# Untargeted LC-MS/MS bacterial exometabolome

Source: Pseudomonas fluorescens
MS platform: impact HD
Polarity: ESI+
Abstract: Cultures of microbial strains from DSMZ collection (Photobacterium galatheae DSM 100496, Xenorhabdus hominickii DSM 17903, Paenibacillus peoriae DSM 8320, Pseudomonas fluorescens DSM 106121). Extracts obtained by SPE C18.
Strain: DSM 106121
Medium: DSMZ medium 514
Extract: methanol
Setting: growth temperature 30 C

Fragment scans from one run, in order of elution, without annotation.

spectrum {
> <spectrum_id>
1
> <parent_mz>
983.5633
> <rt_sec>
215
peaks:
360.1803 -> 100; 361.1835 -> 24
508.2728 -> 19; 607.3452 -> 11
409.1985 -> 8; 462.2622 -> 8
263.1178 -> 6; 509.2779 -> 5
480.2756 -> 5; 608.3441 -> 5
459.2532 -> 4; 381.2026 -> 3
362.1891 -> 3; 481.2796 -> 2
460.2592 -> 2; 463.2659 -> 2
264.1204 -> 2; 229.1306 -> 1
}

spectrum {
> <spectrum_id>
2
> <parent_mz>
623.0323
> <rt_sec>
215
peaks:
623.0323 -> 100; 540.0026 -> 75
477.9841 -> 29; 558.0151 -> 27
475.9864 -> 15; 455.9820 -> 14
415.9629 -> 13; 393.9599 -> 12
413.9677 -> 9; 541.0067 -> 9
331.9356 -> 7; 229.1327 -> 4
351.9474 -> 4
}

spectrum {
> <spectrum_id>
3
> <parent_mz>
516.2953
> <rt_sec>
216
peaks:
462.2617 -> 100; 337.2396 -> 65
125.9835 -> 31; 463.2653 -> 30
319.2277 -> 27; 227.1196 -> 26
208.0384 -> 21; 338.2428 -> 18
213.1385 -> 15; 199.1214 -> 13
209.1064 -> 13; 227.1561 -> 12
159.0848 -> 9; 464.2632 -> 8
320.2310 -> 7; 241.1725 -> 7
211.1228 -> 7; 185.1039 -> 6
}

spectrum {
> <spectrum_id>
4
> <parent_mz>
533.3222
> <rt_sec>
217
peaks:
462.2615 -> 100; 337.2396 -> 41
463.2649 -> 29; 480.2720 -> 11
319.2272 -> 11; 125.9833 -> 11
338.2426 -> 11; 227.1197 -> 10
208.0378 -> 8; 464.2624 -> 8
213.1392 -> 5; 147.9692 -> 4
227.1569 -> 4; 209.1068 -> 4
481.2754 -> 4; 199.1217 -> 3
320.2317 -> 3; 159.0847 -> 3
}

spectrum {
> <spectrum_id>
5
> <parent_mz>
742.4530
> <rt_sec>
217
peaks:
441.3003 -> 100; 211.1189 -> 86
183.1202 -> 67; 155.0480 -> 56
324.2141 -> 54; 742.4529 -> 42
284.1220 -> 37; 231.1474 -> 35
399.1924 -> 34; 625.3707 -> 34
302.1334 -> 32; 512.2861 -> 30
442.3036 -> 25; 484.2873 -> 25
597.3744 -> 20; 462.2635 -> 17
513.2860 -> 15; 554.2464 -> 14
}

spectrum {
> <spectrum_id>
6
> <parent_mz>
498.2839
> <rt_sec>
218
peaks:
462.2618 -> 100; 337.2397 -> 78
125.9836 -> 55; 227.1197 -> 40
208.0391 -> 31; 199.1223 -> 29
319.2267 -> 27; 463.2660 -> 25
227.1555 -> 23; 280.1279 -> 20
338.2407 -> 17; 213.1373 -> 17
159.0841 -> 16; 229.1364 -> 15
209.1070 -> 15; 185.1026 -> 12
308.1214 -> 12; 464.2639 -> 12
}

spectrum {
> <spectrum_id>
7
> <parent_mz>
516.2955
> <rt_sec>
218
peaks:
462.2617 -> 100; 337.2398 -> 69
125.9834 -> 39; 463.2648 -> 31
319.2279 -> 28; 227.1196 -> 27
208.0381 -> 24; 213.1388 -> 17
338.2432 -> 16; 199.1212 -> 15
209.1068 -> 13; 227.1563 -> 13
159.0842 -> 10; 464.2618 -> 8
185.1038 -> 8; 241.1732 -> 7
225.1404 -> 7; 211.1212 -> 6
}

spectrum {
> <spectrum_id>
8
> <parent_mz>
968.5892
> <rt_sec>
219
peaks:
473.2708 -> 100; 496.3089 -> 31
474.2734 -> 28; 968.5899 -> 26
397.2357 -> 25; 298.1599 -> 9
497.3124 -> 8; 572.3435 -> 6
398.2382 -> 5; 475.2774 -> 5
468.3125 -> 4; 376.2124 -> 4
593.3662 -> 4; 478.2973 -> 3
369.2390 -> 3; 296.1805 -> 3
197.1012 -> 3; 395.2555 -> 3
}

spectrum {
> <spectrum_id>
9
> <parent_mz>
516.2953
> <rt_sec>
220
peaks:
462.2617 -> 100; 337.2398 -> 62
125.9837 -> 32; 463.2647 -> 29
319.2272 -> 24; 227.1198 -> 24
208.0385 -> 21; 338.2433 -> 18
213.1393 -> 14; 199.1214 -> 13
209.1066 -> 12; 227.1555 -> 10
464.2638 -> 8; 159.0844 -> 8
241.1729 -> 6; 229.1350 -> 6
320.2307 -> 6; 185.1044 -> 6
}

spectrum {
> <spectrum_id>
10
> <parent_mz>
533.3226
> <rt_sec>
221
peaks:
462.2617 -> 100; 337.2386 -> 38
463.2648 -> 30; 480.2728 -> 12
338.2430 -> 11; 319.2277 -> 11
227.1191 -> 9; 125.9831 -> 9
464.2623 -> 9; 208.0383 -> 7
213.1381 -> 5; 209.1067 -> 5
147.9692 -> 4; 199.1217 -> 4
227.1571 -> 4; 320.2332 -> 4
229.1338 -> 3; 159.0848 -> 3
}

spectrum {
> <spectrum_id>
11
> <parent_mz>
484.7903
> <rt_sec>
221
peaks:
397.2354 -> 100; 298.1602 -> 73
336.2274 -> 63; 447.2856 -> 53
429.2757 -> 48; 411.2632 -> 43
296.1804 -> 35; 132.0645 -> 31
70.0140 -> 31; 335.2232 -> 25
120.0403 -> 24; 199.0803 -> 23
297.1718 -> 21; 318.2156 -> 20
398.2396 -> 19; 354.2378 -> 19
86.0494 -> 18; 197.1026 -> 18
}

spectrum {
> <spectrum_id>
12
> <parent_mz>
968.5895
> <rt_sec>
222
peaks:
473.2709 -> 100; 496.3088 -> 28
474.2740 -> 28; 397.2355 -> 27
968.5907 -> 21; 298.1595 -> 11
497.3119 -> 8; 572.3419 -> 6
398.2395 -> 6; 376.2126 -> 5
468.3119 -> 5; 475.2766 -> 5
197.1007 -> 4; 369.2379 -> 4
296.1808 -> 4; 593.3656 -> 3
395.2549 -> 3; 478.2958 -> 3
}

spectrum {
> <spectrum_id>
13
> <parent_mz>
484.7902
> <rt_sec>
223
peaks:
397.2367 -> 100; 298.1604 -> 85
336.2269 -> 64; 70.0131 -> 56
411.2619 -> 53; 429.2762 -> 48
464.2764 -> 48; 447.2898 -> 37
335.2245 -> 36; 197.1033 -> 35
120.0409 -> 32; 132.0653 -> 31
395.2577 -> 29; 428.2733 -> 25
297.1717 -> 25; 398.2393 -> 25
473.2713 -> 24; 465.2919 -> 23
}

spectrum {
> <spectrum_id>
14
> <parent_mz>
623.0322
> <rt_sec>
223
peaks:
623.0323 -> 100; 540.0025 -> 73
477.9843 -> 27; 558.0148 -> 26
475.9879 -> 18; 455.9810 -> 13
393.9610 -> 12; 413.9671 -> 11
415.9630 -> 10; 331.9397 -> 8
541.0047 -> 7; 351.9473 -> 6
457.9776 -> 4; 269.9165 -> 4
}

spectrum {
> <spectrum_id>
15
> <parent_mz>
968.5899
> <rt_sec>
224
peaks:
473.2705 -> 100; 496.3096 -> 29
397.2355 -> 27; 474.2742 -> 25
968.5903 -> 22; 298.1593 -> 11
497.3110 -> 9; 398.2370 -> 6
572.3426 -> 6; 468.3123 -> 4
376.2135 -> 4; 475.2754 -> 4
296.1800 -> 4; 369.2392 -> 4
197.1014 -> 4; 360.1815 -> 4
593.3599 -> 3; 478.2990 -> 3
}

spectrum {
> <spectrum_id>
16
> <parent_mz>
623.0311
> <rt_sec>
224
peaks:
623.0323 -> 100; 540.0031 -> 70
477.9846 -> 30; 558.0147 -> 24
475.9879 -> 16; 455.9821 -> 15
393.9610 -> 14; 415.9644 -> 10
413.9657 -> 8; 541.0061 -> 7
331.9400 -> 5; 353.9432 -> 5
457.9737 -> 5; 351.9499 -> 4
333.9356 -> 4; 289.9237 -> 4
}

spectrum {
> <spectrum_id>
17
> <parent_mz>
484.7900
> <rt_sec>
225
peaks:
215.1135 -> 100; 374.1971 -> 64
273.1408 -> 55; 245.1430 -> 54
188.1154 -> 45; 229.1101 -> 27
132.0438 -> 15; 375.1993 -> 15
298.1577 -> 15; 410.2610 -> 12
411.2586 -> 12; 447.2876 -> 12
379.1086 -> 10; 70.0135 -> 10
464.2765 -> 10; 397.2367 -> 10
429.2733 -> 10; 335.2227 -> 10
}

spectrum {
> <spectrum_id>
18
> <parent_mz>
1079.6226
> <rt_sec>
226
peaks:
473.2702 -> 100; 474.2735 -> 28
508.2727 -> 16; 607.3454 -> 10
409.1991 -> 8; 475.2768 -> 5
509.2755 -> 5; 572.3420 -> 4
608.3473 -> 3; 480.2780 -> 3
376.2117 -> 3; 342.1683 -> 2
381.2030 -> 2; 410.2015 -> 2
573.3448 -> 1
}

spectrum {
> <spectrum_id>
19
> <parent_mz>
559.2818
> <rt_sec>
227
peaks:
559.2830 -> 100; 502.7387 -> 85
503.2403 -> 48; 429.2010 -> 25
479.7350 -> 20; 480.7249 -> 18
503.7416 -> 13; 407.1864 -> 13
429.7023 -> 12; 480.2360 -> 11
120.0409 -> 11; 453.2387 -> 11
396.6933 -> 11; 537.2704 -> 10
457.7212 -> 10; 481.2263 -> 10
493.7346 -> 10; 86.0492 -> 8
}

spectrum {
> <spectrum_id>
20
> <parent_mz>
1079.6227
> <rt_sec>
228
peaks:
473.2701 -> 100; 474.2732 -> 27
508.2723 -> 18; 409.1991 -> 11
607.3442 -> 9; 509.2754 -> 5
475.2763 -> 4; 572.3429 -> 4
376.2125 -> 3; 480.2762 -> 3
608.3480 -> 3; 381.2032 -> 3
410.2022 -> 2; 342.1685 -> 2
573.3452 -> 1; 310.1226 -> 1
481.2788 -> 1
}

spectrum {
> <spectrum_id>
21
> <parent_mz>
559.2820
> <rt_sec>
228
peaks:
559.2831 -> 100; 502.7389 -> 95
503.2409 -> 54; 429.2015 -> 25
480.7263 -> 23; 479.7352 -> 17
407.1861 -> 17; 120.0406 -> 16
503.7411 -> 13; 480.2359 -> 13
453.2408 -> 12; 481.2238 -> 12
429.7018 -> 12; 457.7216 -> 11
396.6929 -> 11; 86.0493 -> 10
493.7331 -> 10; 407.6877 -> 9
}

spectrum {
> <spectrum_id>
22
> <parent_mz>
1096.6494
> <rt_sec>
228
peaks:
473.2699 -> 100; 474.2730 -> 27
508.2722 -> 14; 607.3438 -> 10
409.1996 -> 6; 572.3425 -> 6
475.2766 -> 5; 509.2757 -> 4
608.3485 -> 4; 480.2767 -> 2
342.1685 -> 2; 573.3460 -> 2
376.2119 -> 2; 1073.5447 -> 2
410.2007 -> 1; 381.2044 -> 1
}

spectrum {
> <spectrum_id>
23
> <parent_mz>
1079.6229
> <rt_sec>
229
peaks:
473.2702 -> 100; 474.2735 -> 28
508.2723 -> 17; 409.1991 -> 9
607.3448 -> 8; 509.2753 -> 5
475.2765 -> 4; 572.3423 -> 4
376.2130 -> 3; 480.2753 -> 3
608.3487 -> 3; 381.2032 -> 3
342.1683 -> 2; 410.2040 -> 2
310.1248 -> 1; 169.1029 -> 1
573.3461 -> 1; 360.1781 -> 1
}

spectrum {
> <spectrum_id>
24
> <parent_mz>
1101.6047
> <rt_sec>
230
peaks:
1101.6044 -> 100; 473.2711 -> 31
474.2728 -> 27; 475.2764 -> 8
508.2736 -> 5; 608.3475 -> 3
509.2755 -> 3; 409.2009 -> 3
988.5186 -> 2; 1073.5485 -> 2
607.3486 -> 1; 410.2005 -> 1
573.3410 -> 1; 376.2134 -> 1
476.2784 -> 1; 1058.5834 -> 1
594.3174 -> 1; 381.2042 -> 1
}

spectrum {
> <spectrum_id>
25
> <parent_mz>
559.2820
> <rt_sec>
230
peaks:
502.7383 -> 100; 559.2824 -> 92
503.2415 -> 48; 479.7374 -> 28
480.7269 -> 27; 429.2015 -> 25
120.0418 -> 20; 407.1868 -> 19
503.7439 -> 19; 396.6950 -> 17
429.7021 -> 17; 481.2273 -> 15
457.7172 -> 14; 480.2379 -> 13
537.2726 -> 12; 493.7300 -> 10
537.7729 -> 10; 86.0496 -> 10
}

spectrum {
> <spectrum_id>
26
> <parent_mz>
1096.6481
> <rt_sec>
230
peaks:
473.2704 -> 100; 474.2742 -> 30
508.2704 -> 14; 607.3452 -> 11
409.2000 -> 5; 509.2742 -> 5
475.2773 -> 4; 572.3445 -> 4
608.3459 -> 4; 480.2745 -> 3
342.1663 -> 2; 573.3462 -> 2
381.2024 -> 2; 376.2080 -> 1
609.3496 -> 1; 310.1256 -> 1
410.2023 -> 1; 395.2540 -> 1
}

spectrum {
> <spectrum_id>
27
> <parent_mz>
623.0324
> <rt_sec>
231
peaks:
623.0309 -> 100; 540.0021 -> 78
558.0149 -> 28; 477.9844 -> 26
475.9872 -> 17; 393.9609 -> 15
455.9794 -> 13; 541.0034 -> 9
331.9385 -> 8; 415.9622 -> 8
351.9464 -> 7; 413.9669 -> 7
478.9848 -> 5; 559.0184 -> 5
273.1154 -> 4
}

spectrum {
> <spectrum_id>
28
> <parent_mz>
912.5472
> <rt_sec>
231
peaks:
540.3380 -> 100; 270.1872 -> 63
469.2967 -> 54; 639.4103 -> 42
271.1213 -> 41; 200.0762 -> 33
696.4315 -> 31; 541.3397 -> 30
217.0934 -> 26; 242.1898 -> 21
274.1207 -> 21; 643.3402 -> 20
526.3176 -> 20; 572.2994 -> 19
341.2302 -> 19; 640.4116 -> 17
370.1971 -> 16; 427.2210 -> 15
}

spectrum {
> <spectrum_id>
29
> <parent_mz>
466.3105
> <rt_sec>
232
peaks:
412.2762 -> 100; 337.2394 -> 68
319.2276 -> 31; 413.2798 -> 30
227.1198 -> 24; 338.2430 -> 18
213.1392 -> 17; 158.0484 -> 17
209.1066 -> 17; 199.1210 -> 13
227.1558 -> 11; 159.0839 -> 9
430.2878 -> 9; 320.2310 -> 9
211.1222 -> 8; 225.1403 -> 7
241.1730 -> 6; 295.2250 -> 6
}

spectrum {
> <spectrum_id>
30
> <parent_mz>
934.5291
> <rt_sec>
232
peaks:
412.2762 -> 100; 430.2878 -> 76
466.3109 -> 37; 413.2797 -> 31
448.2994 -> 29; 431.2911 -> 24
337.2392 -> 17; 467.3136 -> 12
449.3031 -> 10; 414.2827 -> 5
934.5275 -> 5; 338.2425 -> 4
432.2940 -> 4; 319.2272 -> 3
468.3159 -> 2; 450.3057 -> 2
}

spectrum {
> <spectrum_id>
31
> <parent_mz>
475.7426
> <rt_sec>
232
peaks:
412.2763 -> 100; 337.2395 -> 32
470.2687 -> 22; 413.2828 -> 21
444.7430 -> 20; 425.2155 -> 19
475.7405 -> 17; 445.2506 -> 17
471.2752 -> 16; 425.7158 -> 15
472.2697 -> 15; 430.2908 -> 14
372.1696 -> 11; 227.1180 -> 10
319.2312 -> 9; 452.2556 -> 9
338.2556 -> 9; 424.2571 -> 9
}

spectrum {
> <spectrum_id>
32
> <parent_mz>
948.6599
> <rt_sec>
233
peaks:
466.3110 -> 100; 430.2880 -> 67
412.2765 -> 58; 448.2994 -> 42
467.3144 -> 29; 488.2941 -> 20
431.2913 -> 19; 413.2797 -> 17
449.3029 -> 11; 482.7511 -> 10
337.2393 -> 7; 931.6317 -> 5
468.3169 -> 5; 483.2527 -> 5
483.3384 -> 4; 932.6360 -> 3
432.2936 -> 3; 504.2594 -> 3
}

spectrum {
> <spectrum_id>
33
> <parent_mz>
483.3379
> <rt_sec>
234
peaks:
412.2765 -> 100; 337.2394 -> 55
413.2794 -> 32; 319.2279 -> 21
430.2886 -> 17; 338.2432 -> 15
227.1198 -> 14; 158.0485 -> 11
209.1073 -> 11; 213.1383 -> 10
227.1562 -> 7; 199.1218 -> 6
320.2313 -> 6; 431.2901 -> 5
159.0839 -> 5; 241.1733 -> 4
414.2822 -> 4; 225.1400 -> 4
}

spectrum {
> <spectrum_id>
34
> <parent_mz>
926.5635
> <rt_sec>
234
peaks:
412.2765 -> 100; 540.3368 -> 83
430.2876 -> 60; 639.4092 -> 50
710.4479 -> 46; 469.2972 -> 34
270.1877 -> 30; 541.3398 -> 25
466.3103 -> 21; 448.2986 -> 20
217.0940 -> 20; 640.4131 -> 19
370.1981 -> 19; 711.4507 -> 18
337.2393 -> 17; 271.1216 -> 17
200.0766 -> 14; 441.2393 -> 13
}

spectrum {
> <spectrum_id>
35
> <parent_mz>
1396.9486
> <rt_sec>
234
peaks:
466.3107 -> 100; 430.2873 -> 69
448.2996 -> 46; 412.2759 -> 43
467.3144 -> 30; 711.4496 -> 18
431.2911 -> 18; 710.4502 -> 16
931.6308 -> 15; 413.2783 -> 13
449.3024 -> 13; 932.6389 -> 10
540.3376 -> 8; 639.4100 -> 8
640.4121 -> 8; 712.4520 -> 7
541.3384 -> 6; 337.2393 -> 6
}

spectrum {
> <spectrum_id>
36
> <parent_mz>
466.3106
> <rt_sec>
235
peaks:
412.2763 -> 100; 337.2395 -> 78
319.2273 -> 37; 413.2794 -> 30
227.1198 -> 28; 209.1072 -> 23
213.1391 -> 22; 338.2430 -> 20
158.0485 -> 20; 199.1214 -> 19
227.1557 -> 14; 159.0846 -> 12
211.1229 -> 12; 320.2310 -> 9
225.1395 -> 9; 295.2253 -> 9
145.0665 -> 8; 241.1730 -> 8
}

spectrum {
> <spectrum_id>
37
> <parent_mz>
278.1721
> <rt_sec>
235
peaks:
191.0576 -> 100; 233.1098 -> 86
218.0843 -> 63; 117.0295 -> 60
105.0269 -> 58; 205.0743 -> 51
155.0521 -> 40; 91.0080 -> 39
278.1720 -> 37; 179.0556 -> 36
204.0669 -> 27; 192.0632 -> 27
203.0591 -> 26; 178.0486 -> 26
129.0316 -> 23; 234.1127 -> 14
193.0728 -> 13; 219.0882 -> 12
}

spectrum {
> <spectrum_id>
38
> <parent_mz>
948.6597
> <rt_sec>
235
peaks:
466.3105 -> 100; 430.2878 -> 63
412.2759 -> 53; 448.2988 -> 40
467.3139 -> 28; 431.2910 -> 17
488.2931 -> 16; 413.2798 -> 15
449.3025 -> 11; 337.2394 -> 6
931.6357 -> 5; 468.3181 -> 5
483.3389 -> 4; 482.7499 -> 4
932.6367 -> 3; 432.2943 -> 3
414.2827 -> 2; 489.2953 -> 2
}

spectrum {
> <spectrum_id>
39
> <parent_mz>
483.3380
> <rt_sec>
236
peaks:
412.2764 -> 100; 337.2392 -> 51
413.2794 -> 27; 319.2276 -> 20
430.2883 -> 18; 338.2427 -> 14
227.1197 -> 11; 158.0486 -> 10
213.1386 -> 9; 209.1070 -> 8
199.1212 -> 7; 320.2313 -> 6
227.1565 -> 5; 414.2851 -> 5
159.0842 -> 4; 431.2912 -> 4
211.1224 -> 4; 241.1727 -> 4
}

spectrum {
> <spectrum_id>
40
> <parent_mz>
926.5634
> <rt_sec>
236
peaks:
540.3378 -> 100; 412.2757 -> 95
430.2868 -> 66; 639.4090 -> 57
710.4479 -> 47; 469.2968 -> 41
270.1879 -> 41; 541.3406 -> 35
217.0925 -> 27; 640.4110 -> 24
370.1971 -> 24; 711.4521 -> 23
271.1220 -> 22; 337.2393 -> 20
466.3099 -> 20; 448.2988 -> 18
441.2388 -> 18; 200.0764 -> 17
}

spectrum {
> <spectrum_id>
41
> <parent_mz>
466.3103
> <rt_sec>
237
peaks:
412.2764 -> 100; 337.2394 -> 76
319.2275 -> 41; 413.2793 -> 27
227.1196 -> 26; 209.1073 -> 23
213.1385 -> 22; 158.0484 -> 22
338.2425 -> 21; 199.1210 -> 19
159.0841 -> 14; 211.1234 -> 14
227.1563 -> 13; 320.2318 -> 10
225.1405 -> 9; 241.1738 -> 9
185.1036 -> 9; 229.1352 -> 9
}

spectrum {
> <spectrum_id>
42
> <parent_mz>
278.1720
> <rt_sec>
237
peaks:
191.0576 -> 100; 233.1098 -> 94
218.0846 -> 75; 117.0294 -> 72
205.0748 -> 58; 105.0271 -> 57
91.0082 -> 48; 278.1727 -> 43
155.0521 -> 41; 179.0551 -> 38
204.0670 -> 34; 203.0593 -> 31
178.0471 -> 29; 192.0628 -> 28
129.0321 -> 27; 234.1133 -> 16
193.0734 -> 15; 219.0883 -> 14
}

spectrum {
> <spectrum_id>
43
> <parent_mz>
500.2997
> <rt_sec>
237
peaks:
464.2766 -> 100; 125.9833 -> 38
339.2549 -> 33; 465.2812 -> 29
208.0378 -> 18; 215.1543 -> 17
321.2426 -> 17; 135.0807 -> 10
229.1351 -> 10; 211.1235 -> 9
147.0820 -> 9; 340.2582 -> 9
161.0995 -> 8; 201.1371 -> 8
354.1624 -> 8; 149.0984 -> 7
229.1711 -> 7; 302.1262 -> 7
}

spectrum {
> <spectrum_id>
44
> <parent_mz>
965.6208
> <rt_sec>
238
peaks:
412.2761 -> 100; 464.2773 -> 83
430.2875 -> 71; 466.3104 -> 31
413.2797 -> 27; 448.2986 -> 24
465.2809 -> 23; 337.2386 -> 19
431.2912 -> 18; 482.2885 -> 16
500.2997 -> 15; 467.3132 -> 11
449.3037 -> 8; 962.5628 -> 7
483.2931 -> 6; 338.2404 -> 5
544.2620 -> 5; 522.2783 -> 4
}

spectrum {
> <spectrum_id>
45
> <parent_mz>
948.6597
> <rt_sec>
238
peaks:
544.2651 -> 100; 522.2822 -> 78
538.2492 -> 41; 523.2865 -> 31
539.2511 -> 30; 545.2676 -> 27
556.2605 -> 19; 466.3123 -> 17
504.2688 -> 15; 412.2750 -> 14
557.2648 -> 14; 540.2524 -> 11
430.2892 -> 11; 464.2781 -> 8
448.2980 -> 7; 524.2883 -> 7
505.2735 -> 7; 467.3172 -> 6
}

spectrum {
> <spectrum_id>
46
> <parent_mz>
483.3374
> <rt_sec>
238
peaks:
412.2752 -> 100; 337.2410 -> 72
413.2792 -> 36; 319.2271 -> 25
338.2427 -> 24; 227.1207 -> 20
213.1386 -> 17; 430.2845 -> 16
211.1212 -> 12; 429.2538 -> 12
199.1226 -> 12; 426.2941 -> 11
209.1061 -> 11; 158.0488 -> 11
335.2216 -> 10; 227.1532 -> 10
353.2325 -> 10; 295.2235 -> 9
}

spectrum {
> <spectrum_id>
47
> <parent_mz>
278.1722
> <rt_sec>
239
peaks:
191.0572 -> 100; 233.1095 -> 84
117.0298 -> 65; 218.0846 -> 63
105.0271 -> 60; 205.0744 -> 50
278.1718 -> 45; 91.0081 -> 36
179.0555 -> 35; 155.0525 -> 35
192.0639 -> 33; 204.0671 -> 32
203.0585 -> 31; 129.0320 -> 28
178.0476 -> 27; 193.0724 -> 19
234.1131 -> 15; 115.0130 -> 12
}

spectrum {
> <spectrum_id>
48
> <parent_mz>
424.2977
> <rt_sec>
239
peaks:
353.2350 -> 100; 335.2236 -> 50
371.2479 -> 32; 245.1318 -> 25
354.2394 -> 24; 271.1492 -> 24
317.2119 -> 17; 336.2277 -> 15
227.1186 -> 14; 253.1371 -> 11
297.1688 -> 11; 235.1256 -> 10
225.1400 -> 10; 285.1680 -> 10
243.1170 -> 10; 307.2279 -> 9
211.1222 -> 8; 213.1382 -> 8
}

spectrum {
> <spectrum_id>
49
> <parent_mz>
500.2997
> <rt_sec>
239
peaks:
464.2769 -> 100; 339.2557 -> 39
465.2811 -> 33; 125.9834 -> 28
215.1549 -> 19; 208.0380 -> 15
321.2427 -> 14; 229.1354 -> 10
426.2925 -> 9; 466.2789 -> 9
340.2586 -> 9; 161.0999 -> 8
147.0824 -> 8; 135.0797 -> 7
149.0986 -> 7; 257.1711 -> 7
201.1378 -> 7; 354.1611 -> 7
}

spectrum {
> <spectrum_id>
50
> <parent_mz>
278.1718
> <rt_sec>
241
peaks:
191.0577 -> 100; 233.1096 -> 80
218.0843 -> 71; 117.0296 -> 64
105.0268 -> 60; 205.0756 -> 57
278.1721 -> 45; 155.0524 -> 40
179.0559 -> 37; 91.0078 -> 37
178.0484 -> 31; 204.0670 -> 31
192.0620 -> 30; 129.0310 -> 24
203.0584 -> 22; 234.1144 -> 13
193.0728 -> 12; 141.0339 -> 11
}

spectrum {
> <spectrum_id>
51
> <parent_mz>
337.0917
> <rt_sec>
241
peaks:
144.0093 -> 100; 337.0907 -> 42
232.1003 -> 38; 223.0933 -> 26
245.0819 -> 25; 292.9699 -> 25
110.0295 -> 20; 214.0844 -> 20
209.1077 -> 14; 263.0978 -> 12
191.0725 -> 11; 145.0128 -> 10
93.0241 -> 10; 84.0336 -> 9
253.1733 -> 9; 105.0254 -> 8
98.9315 -> 8; 211.0350 -> 8
}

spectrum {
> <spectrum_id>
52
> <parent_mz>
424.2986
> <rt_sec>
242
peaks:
353.2348 -> 100; 335.2237 -> 58
245.1311 -> 39; 371.2474 -> 30
271.1501 -> 27; 354.2394 -> 26
317.2123 -> 23; 336.2286 -> 17
253.1384 -> 17; 235.1253 -> 14
227.1194 -> 13; 199.1204 -> 13
285.1630 -> 13; 389.2596 -> 12
311.1865 -> 12; 197.1046 -> 11
372.2507 -> 10; 243.1165 -> 9
}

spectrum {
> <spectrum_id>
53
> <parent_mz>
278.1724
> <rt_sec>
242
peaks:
191.0576 -> 100; 233.1095 -> 83
117.0295 -> 74; 218.0837 -> 67
105.0272 -> 63; 205.0743 -> 53
91.0083 -> 47; 155.0523 -> 45
278.1720 -> 39; 179.0565 -> 37
204.0660 -> 36; 192.0640 -> 32
203.0581 -> 30; 129.0318 -> 22
178.0487 -> 20; 193.0722 -> 15
234.1121 -> 15; 219.0870 -> 14
}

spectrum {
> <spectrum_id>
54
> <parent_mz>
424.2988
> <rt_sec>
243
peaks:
353.2358 -> 100; 335.2228 -> 31
354.2393 -> 25; 371.2425 -> 23
245.1318 -> 20; 271.1519 -> 19
243.1178 -> 16; 285.1662 -> 12
199.1223 -> 12; 307.2281 -> 11
317.2121 -> 10; 336.2273 -> 10
389.2589 -> 10; 213.1398 -> 10
297.1646 -> 9; 84.0306 -> 8
145.0639 -> 8; 241.1355 -> 8
}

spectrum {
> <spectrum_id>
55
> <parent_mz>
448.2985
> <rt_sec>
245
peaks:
309.2428 -> 100; 355.2513 -> 53
337.2392 -> 27; 145.0655 -> 26
310.2469 -> 19; 149.1003 -> 14
201.1380 -> 13; 319.2271 -> 12
147.0804 -> 11; 215.1534 -> 10
161.0985 -> 10; 199.1210 -> 10
159.0841 -> 10; 227.1570 -> 10
356.2506 -> 9; 227.1194 -> 8
430.2911 -> 8; 133.0636 -> 8
}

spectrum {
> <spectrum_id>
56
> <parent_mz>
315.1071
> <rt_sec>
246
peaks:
149.0252 -> 100; 104.9909 -> 55
195.1117 -> 16; 98.9321 -> 11
214.0049 -> 11; 292.9653 -> 10
134.9601 -> 9; 194.9719 -> 9
150.0287 -> 8; 110.0283 -> 7
175.0056 -> 6; 212.9830 -> 6
142.0946 -> 6; 190.9369 -> 6
141.0901 -> 5; 256.2484 -> 5
91.0052 -> 5; 151.0779 -> 5
}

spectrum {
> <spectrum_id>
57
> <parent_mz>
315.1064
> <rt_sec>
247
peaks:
149.0254 -> 100; 104.9905 -> 29
150.0290 -> 16; 98.9309 -> 12
116.9461 -> 10; 134.9620 -> 8
129.0647 -> 7; 142.0940 -> 6
70.0137 -> 5; 148.9921 -> 5
212.9859 -> 5; 111.0376 -> 5
194.9747 -> 4; 108.0447 -> 4
123.0786 -> 4; 147.0840 -> 3
142.0560 -> 3; 151.0433 -> 3
}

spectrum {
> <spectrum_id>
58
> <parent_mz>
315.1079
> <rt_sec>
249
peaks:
149.0257 -> 100; 104.9910 -> 42
116.9441 -> 11; 150.0301 -> 7
194.9654 -> 6; 110.0294 -> 6
134.9599 -> 5; 98.9309 -> 5
176.9589 -> 5; 105.0266 -> 5
71.0317 -> 4; 109.0596 -> 4
84.0317 -> 4; 105.9951 -> 4
133.0651 -> 4; 152.9736 -> 4
188.9401 -> 4; 178.0160 -> 3
}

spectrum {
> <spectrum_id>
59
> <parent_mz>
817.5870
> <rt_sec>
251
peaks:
355.2511 -> 100; 373.2630 -> 57
356.2546 -> 27; 374.2664 -> 16
337.2392 -> 4; 357.2576 -> 3
245.1323 -> 2; 375.2696 -> 2
391.2749 -> 2; 319.2274 -> 1
338.2423 -> 1; 213.1383 -> 1
}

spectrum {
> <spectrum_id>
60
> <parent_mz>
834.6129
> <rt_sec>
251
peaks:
373.2630 -> 100; 355.2511 -> 94
426.3141 -> 34; 431.2692 -> 28
374.2664 -> 26; 356.2543 -> 24
391.2747 -> 10; 427.3173 -> 9
375.2697 -> 3; 357.2577 -> 3
337.2388 -> 3; 432.2719 -> 3
817.5884 -> 3; 392.2780 -> 3
449.2803 -> 2; 428.3188 -> 2
818.5915 -> 1; 799.5781 -> 1
}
